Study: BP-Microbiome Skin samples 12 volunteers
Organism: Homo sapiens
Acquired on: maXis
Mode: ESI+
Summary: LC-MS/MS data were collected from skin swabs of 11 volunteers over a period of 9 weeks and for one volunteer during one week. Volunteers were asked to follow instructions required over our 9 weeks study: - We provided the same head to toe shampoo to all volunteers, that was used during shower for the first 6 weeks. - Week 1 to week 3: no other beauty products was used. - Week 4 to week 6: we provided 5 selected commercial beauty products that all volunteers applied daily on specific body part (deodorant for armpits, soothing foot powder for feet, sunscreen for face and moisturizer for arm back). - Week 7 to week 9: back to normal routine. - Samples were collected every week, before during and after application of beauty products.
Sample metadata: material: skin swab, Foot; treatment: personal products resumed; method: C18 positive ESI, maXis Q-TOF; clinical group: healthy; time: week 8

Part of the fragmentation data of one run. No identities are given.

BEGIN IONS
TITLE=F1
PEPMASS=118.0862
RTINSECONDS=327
99.0421 25
118.0866 100
END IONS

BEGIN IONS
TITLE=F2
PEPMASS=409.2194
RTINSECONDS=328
127.0710 35
128.1511 50
155.1468 37
168.9765 36
187.0626 39
194.9333 35
213.1594 34
227.1326 36
281.2563 50
285.1000 33
319.2240 33
357.2389 34
373.2899 33
375.2513 37
377.2758 39
400.2142 37
407.2361 75
409.2161 100
END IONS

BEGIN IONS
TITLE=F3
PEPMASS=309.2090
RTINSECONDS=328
137.1339 47
165.0945 19
166.0845 32
167.1391 43
178.0227 24
232.8758 33
263.2026 31
264.9665 28
275.1422 35
291.1934 100
306.9904 42
END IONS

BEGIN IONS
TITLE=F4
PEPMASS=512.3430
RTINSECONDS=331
101.0544 93
101.0963 75
111.0439 86
171.1012 92
183.1087 94
204.0667 76
212.1535 80
217.1044 97
241.1233 76
264.1970 86
271.2029 84
303.2057 76
339.2080 77
417.7497 83
481.2991 77
493.2980 76
493.3623 100
507.5134 77
END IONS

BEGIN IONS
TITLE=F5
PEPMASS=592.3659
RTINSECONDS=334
111.0774 44
115.0768 43
163.1107 62
177.0903 51
189.1046 45
195.1360 43
246.1344 43
247.1615 45
331.1829 44
337.1042 90
368.1000 44
393.0445 44
462.1637 51
522.1580 42
555.3580 69
557.3420 100
562.2753 48
563.8509 53
END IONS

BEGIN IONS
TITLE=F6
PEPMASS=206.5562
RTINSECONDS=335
105.0334 90
105.0846 5
106.0357 45
115.0704 16
132.0923 14
160.9915 22
178.9999 26
180.0069 15
186.0499 29
195.0472 100
196.0535 25
197.0105 47
198.0180 26
203.9106 16
204.0563 88
END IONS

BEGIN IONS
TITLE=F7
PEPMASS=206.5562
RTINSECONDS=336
105.0338 100
105.0506 27
157.0370 14
165.9975 26
178.9995 57
195.0467 45
197.0149 42
204.0496 28
204.7945 13
END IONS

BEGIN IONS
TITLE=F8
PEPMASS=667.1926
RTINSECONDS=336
149.1009 14
197.1296 14
227.1268 11
303.1989 10
305.1787 14
309.1155 10
337.1221 16
353.0795 100
353.1421 12
353.1731 14
354.0852 17
355.0737 9
355.2993 15
389.0900 11
423.2777 10
524.3412 12
646.0645 9
665.4184 13
END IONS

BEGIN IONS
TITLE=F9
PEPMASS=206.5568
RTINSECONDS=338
105.0312 64
139.8688 6
147.0591 65
162.9838 40
166.0947 54
177.0003 21
179.0065 56
195.0500 60
195.1111 62
197.0089 100
END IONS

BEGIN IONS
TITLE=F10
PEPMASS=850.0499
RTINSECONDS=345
143.1037 32
163.1134 32
172.0997 33
185.0210 30
191.1166 32
227.0580 31
228.9220 32
243.1403 29
246.9274 29
250.2246 30
331.2121 32
498.2494 31
592.2539 28
695.9861 33
807.9968 100
808.0588 48
812.4816 30
850.0417 54
END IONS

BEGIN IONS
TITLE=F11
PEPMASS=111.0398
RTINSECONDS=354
79.0176 47
83.0482 39
88.0217 67
97.0305 100
99.0145 42
99.0283 13
104.0479 43
109.0385 59
END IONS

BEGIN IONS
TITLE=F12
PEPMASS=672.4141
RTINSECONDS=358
102.0620 59
163.0701 80
255.1382 56
270.1628 56
313.2751 100
314.2639 50
331.2852 77
332.2925 58
345.1763 52
347.2625 60
358.1563 56
422.9626 70
433.2577 57
544.8163 48
605.3047 50
637.3974 56
643.3536 52
652.8832 60
END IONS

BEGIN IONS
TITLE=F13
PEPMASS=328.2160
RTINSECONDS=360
85.0987 55
93.0769 49
109.1042 48
137.0933 37
164.0744 44
175.0197 39
187.1360 53
193.1307 54
201.1212 61
231.2799 53
239.1640 43
248.2638 100
249.1532 39
286.2794 41
288.1357 45
291.1977 45
293.2137 40
309.2083 45
END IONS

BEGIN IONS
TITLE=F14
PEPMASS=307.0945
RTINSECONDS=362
80.9421 51
85.1207 91
142.0970 72
147.1169 74
151.0735 74
165.0790 68
165.0944 91
165.1181 85
178.0332 67
193.1168 62
207.1366 65
212.2374 53
234.0757 64
235.1505 50
245.1809 85
291.1956 100
305.1784 54
305.3180 79
END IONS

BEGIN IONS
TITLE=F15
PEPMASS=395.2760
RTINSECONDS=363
130.0938 23
133.0948 28
163.0802 30
177.1617 15
196.1175 24
249.0622 31
251.2442 16
263.0962 7
311.2018 21
323.1537 38
335.0068 28
335.3089 25
337.2008 24
355.1528 20
366.2905 23
379.3181 23
393.2691 38
395.2779 100
END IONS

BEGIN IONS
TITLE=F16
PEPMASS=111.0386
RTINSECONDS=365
79.0150 74
97.0305 31
98.0239 100
END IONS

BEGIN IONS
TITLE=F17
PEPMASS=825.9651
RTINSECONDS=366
262.8932 28
269.9406 31
288.0818 29
298.3137 33
317.1073 36
326.2380 30
355.9101 31
356.8934 31
385.1979 33
401.2531 30
407.1842 31
431.2912 30
451.9132 28
453.3343 34
472.1620 28
673.7358 32
693.9261 33
825.9687 100
END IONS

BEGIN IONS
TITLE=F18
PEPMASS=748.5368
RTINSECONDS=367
89.0610 36
107.0665 40
133.0953 42
147.1219 51
214.1242 36
217.1631 38
253.2176 43
273.2365 41
341.2175 38
343.1407 37
357.1189 37
403.2658 35
407.2566 43
463.3100 35
507.3292 44
595.3746 37
677.5754 42
748.5296 100
END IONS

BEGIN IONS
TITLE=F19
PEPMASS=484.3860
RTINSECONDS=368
89.0610 49
99.0797 47
133.0849 51
140.0688 58
147.1219 46
157.1068 53
163.0778 55
176.0918 46
251.1656 47
275.2644 49
298.7603 50
327.2043 96
328.2015 59
361.2896 50
405.3252 46
445.1058 47
470.3592 50
484.3874 100
END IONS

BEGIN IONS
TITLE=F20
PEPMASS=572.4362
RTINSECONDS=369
133.0845 49
134.0714 43
149.1009 45
177.1247 38
189.0992 34
213.1305 36
221.1123 35
243.1557 39
271.1637 35
301.2118 41
318.2234 41
321.9222 32
365.1317 100
366.1386 47
415.2547 32
555.4894 42
556.3987 67
572.4337 49
END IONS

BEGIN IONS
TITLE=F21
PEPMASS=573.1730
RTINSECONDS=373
105.0336 13
149.0584 13
150.0612 15
157.0892 15
179.0666 13
205.1188 12
221.9347 14
229.1444 13
232.9729 19
234.0726 14
451.1317 18
467.2547 15
529.1724 14
534.0998 18
535.0512 14
553.3391 13
571.3148 21
573.1716 100
END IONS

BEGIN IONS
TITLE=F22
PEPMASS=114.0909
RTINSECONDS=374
96.4907 3
114.0916 100
END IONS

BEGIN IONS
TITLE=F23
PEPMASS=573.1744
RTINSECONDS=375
130.0780 56
149.0232 47
165.0869 45
177.1326 56
179.0693 41
199.1273 40
228.1975 49
233.1945 50
245.1374 39
295.2520 50
297.1474 39
320.1874 38
328.2158 57
359.1954 54
366.1270 44
555.2316 43
562.3414 51
573.1716 100
END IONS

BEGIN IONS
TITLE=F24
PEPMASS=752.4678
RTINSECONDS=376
159.1164 13
176.1234 9
179.1411 9
261.2230 10
320.1554 9
339.2080 9
365.1368 17
365.1881 10
379.2632 9
406.2621 9
410.3246 100
410.3971 10
410.4560 9
411.3293 16
419.2218 9
533.2595 9
713.9788 9
737.4125 10
END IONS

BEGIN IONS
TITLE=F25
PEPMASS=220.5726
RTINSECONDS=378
90.9753 25
91.0588 27
105.0334 88
141.8862 19
160.9900 61
161.0910 27
163.0828 26
164.0820 19
176.9712 34
177.0188 26
179.0048 23
185.0911 32
197.0114 24
200.0175 38
209.0653 100
210.1343 22
215.0239 55
218.0683 65
END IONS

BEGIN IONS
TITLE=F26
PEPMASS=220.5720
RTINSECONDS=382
97.1010 44
105.0336 58
106.9677 42
162.9990 47
163.0755 49
163.1259 7
197.0149 42
197.0596 42
203.0201 40
206.0907 27
208.1219 42
209.0206 30
209.0731 26
214.9626 23
215.0151 27
215.1521 12
218.0632 100
END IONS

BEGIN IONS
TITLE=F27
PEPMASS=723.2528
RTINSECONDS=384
89.0591 56
113.0957 48
184.0755 44
202.0950 44
262.1233 55
267.1130 43
277.2103 46
305.2097 54
321.2055 50
337.2081 46
349.1840 50
381.1042 100
401.2051 46
413.2194 53
476.9168 46
635.3461 60
709.4760 45
720.3777 50
END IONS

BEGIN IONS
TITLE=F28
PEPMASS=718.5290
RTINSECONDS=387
89.0588 19
133.0827 31
134.0874 30
151.1125 20
245.2182 18
250.1834 18
290.1808 18
365.1348 19
371.1595 19
455.3369 23
455.3686 24
456.3612 18
470.7504 20
491.3022 18
555.2969 18
701.4990 33
716.4222 19
718.5314 100
END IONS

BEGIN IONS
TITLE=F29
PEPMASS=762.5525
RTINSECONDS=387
111.1151 47
151.8049 40
171.1074 41
183.0790 36
183.1032 48
241.1541 45
255.2079 41
298.2723 36
300.1154 36
359.1991 37
444.9167 47
554.2341 36
613.3422 37
617.4205 47
665.7152 43
679.4079 41
709.4283 37
762.5514 100
END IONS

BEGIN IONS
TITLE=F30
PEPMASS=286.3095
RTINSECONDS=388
113.0597 12
129.0574 12
201.1859 19
206.9334 11
225.1893 17
229.0510 11
250.8945 12
257.1328 19
266.9050 9
268.2968 8
268.8572 11
284.2245 15
284.3351 17
286.3101 100
END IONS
